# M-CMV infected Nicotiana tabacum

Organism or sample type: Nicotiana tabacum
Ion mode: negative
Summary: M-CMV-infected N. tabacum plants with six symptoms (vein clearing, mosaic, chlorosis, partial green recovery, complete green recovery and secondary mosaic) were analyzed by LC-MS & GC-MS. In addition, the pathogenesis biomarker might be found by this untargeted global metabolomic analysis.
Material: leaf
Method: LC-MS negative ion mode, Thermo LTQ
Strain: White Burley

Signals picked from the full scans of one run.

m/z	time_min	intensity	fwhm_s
571.6	5.33	4.5e3	5
898.5	5.33	4.2e3	8
471.8	5.33	3.9e3	3
876.3	5.33	3.8e3	2
881.4	5.33	3.8e3	2
848.5	5.33	3.5e3	8
979.5	5.33	1.7e3	4
948.6	5.33	1.5e3	3
469.4	5.33	9.3e3	2
310.6	5.33	8.6e3	2
357.3	5.33	8.5e3	3
273.3	5.33	8.2e3	2
395.4	5.33	8.1e3	2
871.5	5.33	7.4e3	3
379.3	5.33	6.4e3	3
361.3	5.33	6.2e3	4
525.4	5.33	5.6e3	2
546.6	5.33	4.3e3	3
435.3	5.33	4.3e3	2
491.6	5.33	3.8e3	5
150.1	5.33	3.2e3	13
736.0	5.33	3.1e3	2
153.1	5.33	2.9e3	14
139.1	5.33	2.4e3	2
203.2	5.33	2.1e3	3
399.8	5.34	6.0e3	3
368.4	5.34	5.6e3	2
335.4	5.34	5.0e3	5
532.6	5.34	4.7e3	2
703.0	5.34	3.6e3	3
912.5	5.34	3.2e3	4
788.6	5.34	3.1e3	10
644.5	5.34	3.1e3	3
407.6	5.34	3.0e3	3
492.6	5.34	2.6e3	10
937.3	5.34	2.4e3	8
378.4	5.34	1.6e3	3
417.4	5.35	8.8e3	2
845.6	5.35	5.3e3	3
541.5	5.35	4.7e3	3
253.2	5.35	3.1e3	3
205.2	5.35	1.8e3	2
575.4	5.35	1.6e3	6
518.5	5.35	7.0e3	4
458.6	5.35	5.3e3	3
917.6	5.35	5.1e3	3
695.0	5.35	4.4e3	11
901.1	5.35	3.4e3	3
465.4	5.35	3.3e3	8
920.7	5.35	2.7e3	2
488.6	5.35	2.3e3	5
746.3	5.35	1.4e3	3
374.3	5.36	6.5e3	3
528.5	5.36	4.9e3	1
539.5	5.36	4.3e3	4
542.5	5.36	2.8e3	5
306.3	5.36	2.2e3	3
922.4	5.36	1.7e3	4
722.8	5.36	1.6e3	6
395.1	5.37	9.0e3	3
613.5	5.37	7.6e3	2
643.7	5.37	6.0e3	3
743.3	5.37	5.9e3	1
614.4	5.37	5.2e3	5
287.4	5.37	4.2e3	3
639.0	5.37	3.6e3	2
615.5	5.37	3.5e3	4
846.7	5.37	2.3e3	9
476.5	5.37	2.2e3	3
460.8	5.37	2.0e3	4
494.7	5.37	2.0e3	3
957.6	5.37	1.9e3	3
964.4	5.37	1.7e3	5
440.2	5.37	1.7e3	3
375.2	5.38	7.9e3	5
172.4	5.38	6.5e3	3
889.4	5.38	5.5e3	6
411.5	5.38	5.4e3	2
650.4	5.38	5.0e3	3
644.8	5.38	4.6e3	4
155.1	5.38	4.5e3	4
863.6	5.38	3.8e3	2
357.6	5.38	3.4e3	4
456.6	5.38	2.9e3	2
841.6	5.38	2.9e3	2
999.4	5.38	2.4e3	6
610.5	5.38	2.0e3	4
895.6	5.38	1.9e3	5
911.4	5.38	1.8e3	4
503.3	5.38	1.6e3	3
477.4	5.38	8.7e3	2
315.4	5.38	7.7e3	2
275.3	5.38	6.5e3	2
482.4	5.38	3.7e3	2
497.4	5.38	3.7e3	6
771.2	5.38	3.1e3	4
714.8	5.38	3.0e3	3
697.7	5.38	2.9e3	2
782.7	5.38	2.7e3	8
696.5	5.38	2.7e3	4
